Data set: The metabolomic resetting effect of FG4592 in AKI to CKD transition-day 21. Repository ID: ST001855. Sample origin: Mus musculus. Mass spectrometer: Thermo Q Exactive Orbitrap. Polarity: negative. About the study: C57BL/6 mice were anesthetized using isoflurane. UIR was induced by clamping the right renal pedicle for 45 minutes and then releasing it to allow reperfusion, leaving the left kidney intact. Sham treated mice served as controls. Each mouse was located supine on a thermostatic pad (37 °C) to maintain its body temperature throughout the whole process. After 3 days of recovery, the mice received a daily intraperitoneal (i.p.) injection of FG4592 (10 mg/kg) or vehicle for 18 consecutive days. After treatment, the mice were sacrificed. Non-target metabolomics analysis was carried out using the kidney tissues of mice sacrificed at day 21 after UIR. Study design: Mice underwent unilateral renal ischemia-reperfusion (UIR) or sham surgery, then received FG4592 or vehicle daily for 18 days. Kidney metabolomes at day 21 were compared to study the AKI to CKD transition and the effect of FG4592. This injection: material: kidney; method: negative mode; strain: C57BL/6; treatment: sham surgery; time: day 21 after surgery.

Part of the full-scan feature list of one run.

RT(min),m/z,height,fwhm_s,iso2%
10.91,283.104,2.7e4,33,-
10.91,422.081,2.6e4,6,-
10.92,136.998,3.6e5,4,-
10.92,156.029,4.8e4,15,-
10.92,165.030,4.5e4,27,-
10.92,152.045,3.3e4,11,-
10.92,438.254,3.3e4,4,-
10.92,118.898,1.1e5,33,-
10.92,152.885,6.1e4,22,-
10.92,223.046,3.8e4,66,-
10.92,132.056,2.9e4,28,-
10.92,199.036,2.7e4,10,-
10.93,142.050,4.2e5,56,-
10.93,251.096,7.9e4,4,-
10.93,188.056,4.1e4,4,-
10.93,123.019,3.9e4,21,-
10.93,134.888,3.6e4,7,-
10.94,117.018,3.8e5,341,-
10.94,125.899,5.5e4,8,-
10.94,309.172,3.6e4,9,-
10.94,118.964,3.3e4,11,-
10.96,350.201,1.3e5,6,-
10.96,336.186,8.4e4,3,-
10.96,111.007,5.6e4,7,-
10.96,150.040,3.0e4,7,-
10.96,377.087,3.0e4,13,-
10.96,229.181,3.0e4,3,-
10.96,436.202,2.7e4,4,-
10.96,293.177,2.5e4,9,-
10.96,131.034,3.1e5,461,-
10.96,274.094,2.4e5,11,-
10.96,362.201,2.1e5,4,-
10.96,335.060,1.4e5,4,-
10.96,213.149,1.2e5,11,-
10.96,162.841,9.0e4,5,-
10.96,273.884,8.7e4,8,-
10.96,164.839,6.6e4,5,-
10.96,237.062,6.0e4,48,-
10.96,210.066,5.7e4,6,-
10.96,400.999,5.6e4,6,-
10.96,351.218,4.4e4,11,-
10.96,438.217,4.1e4,8,-
10.96,348.186,3.9e4,4,-
10.96,253.145,3.4e4,7,-
10.96,405.090,3.1e4,6,-
10.96,218.963,3.0e4,12,-
10.96,241.120,2.7e4,11,-
10.96,334.051,2.7e4,12,-
10.96,377.234,2.5e4,3,-
10.96,343.213,2.5e4,11,-
10.98,408.243,5.4e5,4,-
10.98,621.251,4.5e5,5,-
10.98,272.884,4.0e5,7,-
10.98,323.022,3.0e5,11,-
10.98,208.934,2.1e5,7,-
10.98,272.187,1.3e5,3,-
10.98,195.810,1.1e5,5,-
10.98,199.804,9.0e4,4,-
10.98,466.285,8.7e4,5,-
10.98,149.564,8.2e4,3,-
10.98,473.039,6.1e4,8,-
10.98,162.838,5.9e4,3,-
10.98,447.137,5.5e4,7,-
10.98,149.689,5.0e4,3,-
10.98,285.208,4.5e4,9,-
10.98,189.076,3.4e4,9,-
10.98,380.212,3.4e4,4,-
10.98,194.896,3.3e4,26,-
10.98,85.028,3.2e4,22,-
10.98,382.989,3.2e4,6,-
10.99,216.854,4.1e5,5,-
10.99,442.228,3.4e5,3,-
10.99,616.236,2.5e5,3,-
10.99,411.243,1.8e5,5,-
10.99,197.807,1.4e5,5,-
10.99,406.228,1.2e5,5,-
10.99,217.854,1.0e5,5,-
10.99,233.085,9.9e4,9,-
10.99,392.212,7.6e4,5,-
10.99,160.841,6.6e4,4,-
10.99,94.979,6.5e4,27,-
10.99,92.673,5.8e4,5,-
10.99,294.832,5.2e4,5,-
10.99,245.044,5.1e4,17,-
10.99,232.925,5.1e4,7,-
10.99,343.995,4.8e4,3,-
10.99,286.913,4.4e4,3,-
10.99,253.074,4.2e4,5,-
10.99,313.115,4.1e4,6,-
10.99,158.060,3.6e4,3,-
10.99,215.877,3.5e4,6,-
11.00,325.019,1.5e5,11,-
11.00,210.931,9.8e4,6,-
11.00,464.270,5.4e4,7,-
11.00,337.090,5.0e4,21,-
11.00,257.176,4.1e4,7,-
11.00,214.859,3.8e4,3,-
11.00,189.861,3.8e4,5,-
11.00,439.105,3.4e4,5,-
11.00,325.203,2.9e4,3,-
